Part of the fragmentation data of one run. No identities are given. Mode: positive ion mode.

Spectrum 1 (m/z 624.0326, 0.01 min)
(393.9684, 3)
(413.9742, 2)
(415.9691, 2)
(455.9861, 3)
(475.9912, 3)
(477.9878, 5)
(540.0050, 11)
(558.0147, 4)
(622.0283, 100)
(624.0317, 3)

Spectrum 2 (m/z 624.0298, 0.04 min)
(393.9683, 3)
(455.9881, 2)
(475.9914, 3)
(477.9870, 5)
(540.0050, 11)
(558.0146, 3)
(622.0286, 100)
(624.0297, 2)

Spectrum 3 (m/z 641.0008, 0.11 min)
(156.9491, 27)
(258.9457, 24)
(285.9400, 29)
(289.9453, 22)
(298.9128, 23)
(305.0828, 23)
(317.9880, 23)
(330.1509, 24)
(384.9293, 22)
(406.4198, 24)
(408.9393, 28)
(430.0195, 23)
(437.9883, 24)
(454.8666, 24)
(455.9876, 31)
(458.8312, 26)
(477.9893, 23)
(479.2432, 22)
(482.9012, 25)
(518.0026, 30)
(602.0183, 100)
(603.0287, 24)

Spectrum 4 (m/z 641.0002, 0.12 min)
(212.9170, 26)
(256.0396, 22)
(289.9352, 21)
(303.1289, 23)
(307.9819, 22)
(308.9397, 21)
(319.1924, 22)
(319.9965, 21)
(328.9479, 23)
(345.7802, 30)
(377.8325, 20)
(386.9234, 24)
(392.0806, 29)
(405.4816, 24)
(414.8284, 20)
(416.8925, 21)
(473.8431, 20)
(480.4335, 21)
(536.7442, 24)
(582.0159, 29)
(602.0148, 100)
(619.9656, 21)

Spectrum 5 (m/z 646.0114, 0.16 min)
(99.0624, 10)
(157.9580, 10)
(265.9939, 7)
(351.8835, 8)
(410.8976, 7)
(413.8601, 9)
(438.9218, 8)
(438.9844, 7)
(451.9511, 10)
(464.8747, 8)
(473.8776, 8)
(474.9310, 9)
(482.8969, 8)
(488.9599, 8)
(490.3691, 9)
(519.1119, 8)
(545.6799, 7)
(561.9030, 10)
(578.1915, 11)
(623.0217, 9)
(644.0039, 100)
(644.1080, 11)

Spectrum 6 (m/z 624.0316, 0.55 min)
(393.9688, 2)
(413.9751, 2)
(415.9701, 2)
(455.9830, 2)
(475.9922, 2)
(477.9879, 7)
(540.0040, 12)
(541.0068, 2)
(558.0161, 4)
(622.0279, 100)
(624.0327, 2)

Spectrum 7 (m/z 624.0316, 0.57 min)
(393.9697, 2)
(415.9708, 2)
(455.9864, 2)
(475.9909, 3)
(477.9881, 6)
(540.0042, 11)
(541.0078, 2)
(558.0137, 5)
(622.0286, 100)
(624.0350, 2)

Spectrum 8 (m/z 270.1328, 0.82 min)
(96.0061, 11)
(110.0730, 14)
(120.0820, 17)
(125.0446, 29)
(132.0746, 15)
(134.0980, 14)
(136.0589, 27)
(137.0458, 14)
(140.0715, 100)
(148.0840, 12)
(148.1098, 37)
(160.0795, 12)
(164.0701, 13)
(179.0797, 11)
(181.1086, 11)
(189.0056, 13)
(190.0834, 11)
(199.0232, 11)
(211.1442, 12)
(216.0620, 15)
(224.1259, 54)
(270.1338, 54)

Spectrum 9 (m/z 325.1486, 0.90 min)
(108.0430, 18)
(116.0677, 11)
(120.0537, 44)
(126.0933, 12)
(132.0966, 12)
(163.1461, 12)
(166.0602, 100)
(180.0753, 18)
(189.1369, 11)
(195.1230, 12)
(212.0686, 11)
(213.1232, 14)
(235.0829, 12)
(245.1292, 12)
(247.0648, 18)
(248.1275, 12)
(261.1288, 17)
(263.0193, 12)
(265.0437, 11)
(307.1142, 12)
(323.1494, 13)
(325.1481, 28)

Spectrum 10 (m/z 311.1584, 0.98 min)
(125.0483, 27)
(130.0867, 20)
(130.9978, 21)
(139.0414, 14)
(140.0710, 100)
(141.0716, 19)
(157.9831, 16)
(163.1172, 14)
(168.0736, 25)
(175.0713, 14)
(183.9615, 14)
(190.0248, 15)
(206.0286, 14)
(209.1125, 14)
(215.9596, 15)
(224.0477, 15)
(224.1235, 28)
(251.1746, 20)
(269.1520, 21)
(275.1534, 14)
(295.0970, 17)
(311.1598, 88)

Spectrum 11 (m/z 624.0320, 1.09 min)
(393.9704, 3)
(455.9862, 2)
(475.9922, 3)
(477.9876, 4)
(540.0041, 11)
(558.0156, 4)
(622.0283, 100)
(624.0303, 2)

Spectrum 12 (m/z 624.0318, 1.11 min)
(393.9685, 2)
(455.9866, 3)
(475.9908, 3)
(477.9879, 5)
(540.0042, 12)
(558.0146, 4)
(622.0278, 100)
(624.0316, 2)

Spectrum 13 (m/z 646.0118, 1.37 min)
(156.0728, 12)
(165.0548, 16)
(181.0872, 14)
(207.0971, 12)
(213.1061, 16)
(257.1140, 12)
(259.0643, 14)
(286.1085, 14)
(324.1396, 12)
(332.1285, 13)
(362.1229, 13)
(371.0777, 14)
(398.9995, 14)
(432.6693, 16)
(475.8685, 12)
(480.5514, 12)
(485.0381, 13)
(498.5521, 13)
(512.5535, 14)
(559.1233, 12)
(644.0050, 100)
(644.2476, 17)

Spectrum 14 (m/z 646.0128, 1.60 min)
(206.0644, 11)
(222.0978, 10)
(272.1674, 10)
(340.8867, 10)
(358.0295, 11)
(359.1560, 10)
(387.1349, 12)
(408.1230, 10)
(428.4818, 11)
(429.0917, 12)
(443.1617, 12)
(447.9408, 11)
(467.3198, 12)
(481.1711, 11)
(495.0919, 13)
(495.6501, 10)
(513.0944, 10)
(531.6064, 10)
(538.7057, 11)
(624.0010, 12)
(643.2932, 10)
(644.0079, 100)

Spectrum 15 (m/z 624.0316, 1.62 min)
(331.9513, 2)
(393.9690, 4)
(455.9839, 3)
(475.9928, 3)
(477.9875, 5)
(540.0046, 12)
(558.0143, 4)
(622.0280, 100)
(624.0291, 2)

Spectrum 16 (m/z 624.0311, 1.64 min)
(393.9689, 2)
(455.9854, 2)
(475.9916, 3)
(477.9882, 5)
(540.0042, 11)
(558.0141, 4)
(622.0276, 100)
(624.0309, 3)

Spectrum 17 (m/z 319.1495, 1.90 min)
(112.0485, 16)
(121.0319, 10)
(132.0818, 17)
(150.0479, 16)
(158.0582, 18)
(202.0990, 16)
(230.0502, 14)
(230.0876, 23)
(231.0742, 23)
(232.0176, 11)
(234.1476, 13)
(246.0020, 11)
(246.0878, 14)
(248.9998, 11)
(257.1031, 14)
(259.1163, 34)
(277.0848, 12)
(277.1285, 100)
(278.1262, 14)
(284.1107, 22)
(302.1261, 46)
(319.1512, 17)

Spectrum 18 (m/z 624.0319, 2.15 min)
(393.9689, 3)
(413.9751, 2)
(415.9702, 2)
(455.9853, 3)
(475.9908, 3)
(477.9875, 4)
(540.0052, 12)
(558.0157, 5)
(622.0280, 100)
(624.0303, 3)

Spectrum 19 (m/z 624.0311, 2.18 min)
(393.9702, 2)
(455.9865, 2)
(475.9915, 3)
(477.9879, 4)
(540.0045, 12)
(558.0158, 4)
(622.0284, 100)
(624.0317, 2)

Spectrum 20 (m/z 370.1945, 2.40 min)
(110.0707, 22)
(152.0660, 15)
(156.0744, 23)
(176.0767, 14)
(183.1230, 15)
(210.0099, 15)
(214.0629, 24)
(219.2066, 14)
(222.0563, 15)
(225.0887, 16)
(249.0627, 14)
(250.0940, 14)
(252.0745, 15)
(289.9462, 15)
(301.0985, 14)
(310.1548, 18)
(323.2243, 16)
(324.1911, 100)
(325.1924, 14)
(355.9486, 29)
(359.2353, 16)
(370.1900, 47)

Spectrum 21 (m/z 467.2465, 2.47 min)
(116.0721, 18)
(128.1060, 19)
(143.0663, 16)
(171.1452, 17)
(179.0656, 16)
(200.9824, 17)
(243.0937, 17)
(258.1602, 19)
(274.0719, 16)
(280.0580, 16)
(281.9763, 19)
(328.1005, 26)
(335.0148, 16)
(362.0360, 16)
(362.2057, 31)
(371.0894, 16)
(381.2334, 25)
(387.0882, 16)
(396.1624, 18)
(426.2521, 18)
(432.0736, 20)
(467.2448, 100)

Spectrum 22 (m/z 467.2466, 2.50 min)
(115.0857, 11)
(120.0910, 11)
(130.0852, 15)
(153.0665, 14)
(191.1138, 17)
(219.0888, 12)
(235.1064, 14)
(252.1656, 21)
(261.0318, 11)
(288.1522, 11)
(296.1541, 22)
(318.2092, 21)
(320.2285, 13)
(362.2074, 22)
(368.1736, 11)
(373.0932, 11)
(382.1740, 21)
(423.2542, 14)
(425.2358, 27)
(432.2018, 15)
(442.2600, 11)
(467.2469, 100)

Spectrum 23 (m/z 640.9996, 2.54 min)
(138.0547, 63)
(178.0656, 64)
(188.1147, 52)
(206.1245, 49)
(230.0786, 46)
(254.0818, 48)
(266.0882, 58)
(305.0760, 46)
(311.0844, 48)
(346.0949, 48)
(355.0380, 46)
(437.9678, 46)
(448.3538, 49)
(477.2285, 51)
(479.0736, 51)
(532.6854, 50)
(535.2469, 60)
(545.1921, 46)
(571.5971, 51)
(582.0170, 90)
(602.0234, 100)
(622.0489, 71)

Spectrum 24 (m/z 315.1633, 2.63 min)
(63.9797, 13)
(99.0412, 19)
(100.0334, 12)
(114.0659, 100)
(136.0881, 11)
(147.0958, 13)
(148.0314, 14)
(166.0779, 12)
(176.1001, 16)
(178.0735, 12)
(183.1122, 11)
(194.0903, 12)
(195.1191, 13)
(208.0913, 15)
(213.1103, 12)
(225.1066, 12)
(236.0903, 17)
(239.1472, 13)
(251.0706, 19)
(260.1001, 12)
(263.0905, 15)
(313.2765, 13)

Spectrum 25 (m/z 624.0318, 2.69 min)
(393.9703, 3)
(413.9763, 2)
(455.9874, 2)
(475.9932, 3)
(477.9873, 5)
(540.0052, 11)
(541.0076, 2)
(558.0137, 5)
(622.0280, 100)
(624.0311, 2)

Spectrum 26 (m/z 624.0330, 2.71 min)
(393.9691, 4)
(413.9760, 2)
(455.9868, 2)
(475.9939, 3)
(477.9875, 5)
(540.0040, 13)
(558.0139, 5)
(622.0284, 100)
(624.0303, 3)

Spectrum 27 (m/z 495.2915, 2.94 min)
(112.1129, 8)
(155.1192, 29)
(225.0925, 10)
(229.2091, 7)
(253.0859, 10)
(267.1002, 7)
(327.1765, 7)
(336.1267, 8)
(350.1734, 12)
(412.1440, 8)
(417.1384, 7)
(421.2093, 23)
(422.2101, 7)
(450.1636, 8)
(452.2043, 8)
(452.2519, 21)
(466.2687, 35)
(467.2838, 12)
(470.1898, 7)
(478.2621, 34)
(480.2464, 9)
(495.2923, 100)

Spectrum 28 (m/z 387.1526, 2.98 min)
(107.0929, 8)
(110.0709, 15)
(116.0689, 13)
(126.0587, 11)
(140.0795, 12)
(156.0789, 8)
(192.0598, 12)
(212.0455, 10)
(226.0842, 8)
(250.0470, 8)
(254.1740, 8)
(257.0880, 24)
(277.1231, 9)
(291.1059, 10)
(292.9867, 8)
(302.1157, 13)
(307.0714, 13)
(308.1639, 8)
(327.1280, 8)
(343.1257, 21)
(369.1413, 13)
(387.1551, 100)

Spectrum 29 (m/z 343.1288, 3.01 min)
(110.0708, 9)
(129.1059, 7)
(147.1152, 7)
(156.0762, 10)
(159.1009, 7)
(174.0203, 6)
(174.0549, 7)
(177.0965, 7)
(184.0885, 9)
(190.1100, 6)
(194.0821, 7)
(202.0984, 7)
(213.0635, 12)
(222.0222, 7)
(254.0859, 7)
(264.7816, 6)
(272.0691, 8)
(283.0635, 6)
(309.1435, 9)
(325.1165, 13)
(341.1403, 9)
(343.1270, 100)

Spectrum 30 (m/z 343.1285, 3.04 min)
(103.0577, 13)
(110.0710, 11)
(114.0652, 13)
(126.0219, 18)
(131.0625, 11)
(140.1414, 11)
(152.1161, 11)
(154.0364, 11)
(173.1085, 17)
(190.0944, 15)
(199.0430, 18)
(199.0655, 11)
(200.0579, 17)
(208.0590, 12)
(212.0922, 13)
(213.0665, 21)
(215.0686, 11)
(255.0662, 21)
(281.1347, 12)
(282.0831, 20)
(282.1835, 11)
(343.1282, 100)

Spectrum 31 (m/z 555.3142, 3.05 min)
(100.0738, 31)
(136.0782, 24)
(138.0618, 17)
(149.0186, 18)
(171.1482, 24)
(233.0891, 17)
(261.1299, 18)
(290.1523, 16)
(320.0763, 17)
(340.1386, 18)
(366.0382, 19)
(372.0868, 17)
(445.1694, 16)
(458.4907, 18)
(460.2054, 16)
(517.2072, 16)
(519.3255, 17)
(537.1884, 23)
(537.3047, 65)
(538.3071, 22)
(539.3070, 18)
(555.3067, 100)

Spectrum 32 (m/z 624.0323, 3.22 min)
(393.9691, 3)
(455.9865, 3)
(475.9921, 3)
(477.9891, 4)
(540.0052, 12)
(558.0162, 4)
(622.0287, 100)
(624.0310, 2)

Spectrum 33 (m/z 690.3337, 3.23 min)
(144.0621, 14)
(205.0973, 17)
(213.1233, 100)
(219.0948, 19)
(243.1124, 13)
(259.0998, 13)
(301.1159, 16)
(318.1221, 16)
(329.1172, 28)
(398.9681, 17)
(437.0773, 14)
(443.1942, 16)
(477.9911, 15)
(478.2226, 20)
(479.0305, 14)
(519.1951, 16)
(531.4418, 15)
(532.7272, 14)
(563.2539, 20)
(592.2167, 14)
(622.0207, 26)
(680.6547, 14)

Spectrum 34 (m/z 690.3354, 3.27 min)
(116.0750, 12)
(213.1214, 100)
(214.1206, 14)
(235.1234, 17)
(248.0965, 9)
(266.1028, 17)
(315.1430, 13)
(329.1128, 21)
(355.1320, 10)
(368.1777, 12)
(391.0690, 11)
(394.1780, 10)
(418.5014, 8)
(424.1848, 12)
(453.1986, 9)
(511.4193, 10)
(516.6806, 9)
(582.0197, 8)
(583.2858, 10)
(602.0325, 11)
(622.0196, 8)
(681.2098, 9)

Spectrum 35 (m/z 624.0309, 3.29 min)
(393.9689, 2)
(415.9715, 2)
(455.9864, 2)
(475.9932, 2)
(477.9891, 4)
(540.0050, 11)
(558.0140, 4)
(622.0283, 100)
(624.0303, 2)

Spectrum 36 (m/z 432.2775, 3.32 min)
(116.0710, 19)
(117.0312, 24)
(133.0862, 16)
(136.0743, 14)
(138.0564, 15)
(146.0347, 18)
(149.0584, 28)
(166.0895, 21)
(167.0689, 16)
(173.0938, 18)
(177.0540, 100)
(178.0549, 37)
(186.0596, 19)
(195.0851, 17)
(195.1158, 18)
(254.0533, 17)
(255.0643, 19)
(320.0324, 19)
(357.0773, 19)
(372.6745, 14)
(385.6682, 15)
(412.2305, 18)

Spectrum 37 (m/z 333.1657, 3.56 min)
(128.0721, 13)
(134.0573, 14)
(173.1269, 35)
(175.0852, 14)
(181.0931, 16)
(183.1041, 17)
(184.0695, 23)
(204.1178, 16)
(209.0918, 19)
(212.9461, 13)
(228.0724, 18)
(243.0611, 17)
(245.0867, 17)
(259.1159, 65)
(260.1186, 14)
(268.0731, 15)
(284.1119, 23)
(285.1168, 13)
(290.1965, 13)
(291.1417, 100)
(295.1605, 16)
(312.0926, 13)

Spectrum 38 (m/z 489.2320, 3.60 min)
(113.0691, 10)
(116.0704, 17)
(136.0780, 11)
(141.0570, 11)
(171.0706, 10)
(177.0493, 11)
(219.0621, 16)
(225.1245, 10)
(255.1016, 32)
(260.1184, 11)
(297.1102, 38)
(298.1105, 11)
(331.1434, 12)
(354.1632, 11)
(366.1649, 15)
(383.1870, 13)
(394.1768, 12)
(395.1632, 10)
(469.2063, 12)
(471.2189, 19)
(472.2302, 17)
(489.2325, 100)

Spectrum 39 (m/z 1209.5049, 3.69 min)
(126.0544, 11)
(138.0504, 9)
(140.0721, 8)
(171.0661, 9)
(172.0960, 10)
(182.0438, 13)
(189.0724, 9)
(190.1062, 100)
(191.1096, 8)
(200.0557, 9)
(218.0635, 64)
(219.0706, 8)
(286.0928, 16)
(287.0918, 8)
(304.1036, 15)
(310.0893, 9)
(328.1006, 22)
(346.1118, 39)
(348.1156, 9)
(364.1193, 41)
(887.3276, 10)
(1209.5017, 29)

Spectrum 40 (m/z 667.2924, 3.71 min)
(120.0792, 17)
(140.0690, 44)
(141.0593, 20)
(142.0855, 19)
(145.0503, 19)
(147.1102, 18)
(164.0707, 27)
(167.0809, 16)
(182.0816, 28)
(191.0798, 19)
(240.0898, 16)
(285.1125, 17)
(313.1125, 34)
(314.1136, 25)
(345.1436, 44)
(395.2000, 17)
(403.1310, 18)
(496.1907, 19)
(517.1336, 18)
(528.2390, 16)
(622.0253, 100)
(667.2974, 18)

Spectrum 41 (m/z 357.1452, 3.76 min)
(94.0274, 9)
(129.0965, 9)
(134.0573, 11)
(137.0604, 11)
(181.0712, 11)
(185.1268, 9)
(189.0276, 9)
(194.1167, 10)
(195.0314, 13)
(199.1188, 10)
(209.0759, 14)
(226.0901, 9)
(227.0910, 15)
(228.0881, 13)
(239.1154, 13)
(250.0909, 9)
(255.0674, 11)
(257.1109, 9)
(267.1379, 15)
(278.1507, 10)
(281.6956, 9)
(357.1429, 100)

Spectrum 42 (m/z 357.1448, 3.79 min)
(107.0508, 12)
(112.1160, 11)
(122.0940, 17)
(127.0887, 13)
(132.0819, 15)
(144.0807, 15)
(148.1089, 11)
(152.0694, 17)
(165.0830, 11)
(169.0703, 11)
(206.0788, 12)
(219.0387, 12)
(223.1848, 13)
(227.0747, 18)
(233.0861, 16)
(244.0565, 19)
(249.0871, 16)
(283.0792, 17)
(310.1304, 16)
(312.1244, 12)
(339.1396, 14)
(357.1424, 100)

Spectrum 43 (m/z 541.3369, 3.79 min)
(100.0751, 46)
(136.0728, 18)
(156.0755, 15)
(171.1502, 39)
(206.1193, 50)
(207.1196, 23)
(212.0990, 15)
(271.1008, 13)
(277.1921, 18)
(285.0794, 18)
(294.0606, 12)
(302.0983, 12)
(343.1555, 14)
(363.1388, 14)
(374.1435, 17)
(384.1705, 12)
(414.0751, 14)
(425.2340, 14)
(443.2693, 13)
(515.2202, 16)
(521.1744, 14)
(541.3351, 100)

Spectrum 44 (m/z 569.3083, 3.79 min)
(110.0765, 4)
(137.0580, 3)
(173.1340, 2)
(179.1055, 3)
(203.0774, 3)
(207.0914, 3)
(234.0290, 3)
(245.1115, 4)
(246.0746, 3)
(288.0645, 2)
(295.1171, 5)
(303.1673, 2)
(310.1479, 3)
(337.1747, 3)
(381.1522, 3)
(432.1812, 3)
(469.2250, 4)
(491.6706, 2)
(505.6966, 3)
(531.3543, 3)
(532.2401, 3)
(569.3116, 100)

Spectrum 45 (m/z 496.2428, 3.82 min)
(175.0351, 21)
(180.1031, 16)
(190.0514, 15)
(191.0300, 22)
(207.1058, 17)
(216.1068, 20)
(246.1598, 14)
(259.0855, 15)
(293.0783, 14)
(294.1529, 13)
(306.0777, 16)
(311.0911, 14)
(325.1073, 24)
(338.1276, 15)
(351.0825, 21)
(408.1441, 71)
(409.1453, 17)
(425.1768, 22)
(452.2701, 13)
(456.1373, 13)
(479.2253, 13)
(496.2419, 100)

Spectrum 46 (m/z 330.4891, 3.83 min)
(114.0671, 23)
(121.0661, 17)
(123.0426, 33)
(123.0923, 12)
(131.0033, 14)
(135.0131, 13)
(136.0753, 15)
(147.0465, 15)
(149.0580, 100)
(159.1059, 13)
(161.0577, 44)
(165.0513, 14)
(169.0977, 14)
(188.0712, 15)
(216.1030, 25)
(235.0287, 14)
(235.0886, 13)
(250.0941, 14)
(252.0707, 20)
(265.0829, 18)
(277.2607, 13)
(326.1963, 14)

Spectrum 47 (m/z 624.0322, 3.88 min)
(393.9699, 2)
(455.9859, 2)
(475.9915, 3)
(477.9876, 5)
(540.0054, 10)
(558.0144, 4)
(622.0283, 100)
(624.0319, 3)

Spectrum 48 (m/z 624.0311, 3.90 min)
(393.9689, 3)
(455.9849, 2)
(475.9930, 3)
(477.9876, 4)
(540.0047, 12)
(558.0154, 4)
(622.0285, 100)
(624.0341, 2)

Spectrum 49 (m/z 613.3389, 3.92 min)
(116.0721, 6)
(136.0743, 4)
(164.0337, 4)
(199.1077, 4)
(200.1156, 4)
(228.0946, 4)
(245.0775, 5)
(261.1285, 7)
(290.1103, 5)
(383.1226, 5)
(405.6583, 4)
(424.2739, 4)
(431.2260, 4)
(433.7093, 4)
(458.1542, 4)
(462.7108, 4)
(471.1052, 4)
(471.7707, 4)
(480.2421, 4)
(558.2534, 4)
(594.2823, 4)
(613.3351, 100)

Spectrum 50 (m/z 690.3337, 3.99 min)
(136.0859, 17)
(163.0742, 16)
(179.0284, 16)
(213.1222, 100)
(281.0959, 17)
(293.0855, 18)
(313.1027, 19)
(329.1138, 22)
(338.0415, 16)
(379.6611, 18)
(394.1945, 17)
(411.1350, 25)
(414.1927, 17)
(486.1596, 20)
(529.7042, 20)
(600.1648, 17)
(602.0143, 22)
(605.7866, 19)
(622.0268, 22)
(668.3273, 17)
(688.2712, 25)
(690.3326, 21)

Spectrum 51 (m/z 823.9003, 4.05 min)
(151.0734, 23)
(157.0580, 26)
(199.1030, 40)
(227.1013, 100)
(267.1109, 22)
(286.1006, 57)
(326.1702, 49)
(428.1810, 22)
(496.1734, 21)
(530.2117, 36)
(578.2804, 39)
(578.3148, 21)
(578.7933, 38)
(579.2864, 21)
(631.2751, 23)
(672.3503, 77)
(672.8453, 73)
(728.4025, 27)
(772.3778, 30)
(773.3940, 38)
(782.8109, 22)
(823.9003, 32)

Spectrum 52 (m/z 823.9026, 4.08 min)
(102.0555, 16)
(129.1039, 16)
(157.0618, 26)
(189.1234, 18)
(199.0711, 23)
(199.1053, 30)
(227.1033, 100)
(228.0959, 19)
(286.1005, 44)
(298.1778, 15)
(304.1118, 18)
(326.1752, 40)
(437.1918, 17)
(578.2995, 29)
(630.2590, 19)
(635.3406, 15)
(672.3440, 43)
(672.8420, 24)
(679.2860, 18)
(728.3853, 16)
(737.3742, 19)
(772.3895, 38)

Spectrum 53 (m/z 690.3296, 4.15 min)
(130.0461, 11)
(188.0973, 9)
(211.1419, 11)
(213.1228, 100)
(269.1217, 10)
(281.0999, 9)
(287.1386, 11)
(329.1145, 16)
(330.1152, 13)
(338.0746, 10)
(385.1175, 12)
(401.1217, 10)
(424.1826, 24)
(460.2126, 13)
(478.2143, 9)
(525.1543, 10)
(577.7618, 10)
(596.1912, 10)
(619.2978, 11)
(631.2296, 11)
(647.2235, 16)
(677.8124, 12)

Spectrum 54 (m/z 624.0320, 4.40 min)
(393.9696, 3)
(455.9868, 3)
(475.9916, 3)
(477.9886, 5)
(540.0052, 12)
(541.0067, 2)
(558.0156, 4)
(622.0286, 100)
(624.0297, 2)

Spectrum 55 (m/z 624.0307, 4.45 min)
(393.9686, 3)
(455.9865, 2)
(475.9920, 3)
(477.9865, 5)
(540.0048, 12)
(558.0143, 5)
(622.0280, 100)
(624.0308, 3)

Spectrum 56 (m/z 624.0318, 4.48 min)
(393.9697, 3)
(455.9883, 3)
(475.9926, 3)
(477.9896, 5)
(540.0053, 14)
(558.0164, 4)
(622.0284, 100)
(624.0324, 2)

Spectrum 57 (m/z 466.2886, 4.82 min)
(107.0846, 21)
(110.0689, 46)
(119.0825, 17)
(156.0776, 72)
(157.0840, 25)
(175.1194, 19)
(180.1035, 24)
(263.1196, 19)
(269.1965, 17)
(282.1802, 16)
(285.1558, 18)
(343.1564, 20)
(344.1715, 100)
(345.1711, 43)
(373.2148, 18)
(412.3224, 18)
(423.2906, 17)
(430.3316, 18)
(448.2469, 17)
(448.3448, 18)
(464.2339, 19)
(466.2906, 32)

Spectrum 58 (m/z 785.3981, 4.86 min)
(127.0888, 17)
(132.0835, 63)
(134.0767, 17)
(171.0714, 19)
(213.1224, 31)
(239.1178, 15)
(260.1428, 19)
(269.1226, 14)
(288.1348, 50)
(386.1999, 17)
(387.2033, 100)
(388.2062, 21)
(529.2780, 23)
(545.2943, 35)
(546.2890, 21)
(554.2762, 14)
(573.2836, 98)
(574.2856, 36)
(575.2905, 20)
(670.3279, 14)
(742.3203, 15)
(781.3779, 16)

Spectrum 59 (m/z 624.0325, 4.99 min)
(393.9709, 3)
(455.9860, 3)
(475.9913, 3)
(477.9878, 5)
(540.0052, 14)
(541.0078, 2)
(558.0158, 4)
(622.0288, 100)
(624.0341, 2)

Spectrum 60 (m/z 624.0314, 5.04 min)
(393.9696, 3)
(413.9766, 2)
(415.9712, 2)
(455.9848, 2)
(475.9935, 2)
(477.9901, 4)
(540.0064, 11)
(558.0140, 5)
(622.0291, 100)
(624.0324, 2)

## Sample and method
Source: Mus musculus
Mass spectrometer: maXis
Preparation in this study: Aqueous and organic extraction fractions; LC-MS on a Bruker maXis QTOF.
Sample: material: stool; extract: aqueous
Study: Mouse dataset
Keywords: Mouse
Accession: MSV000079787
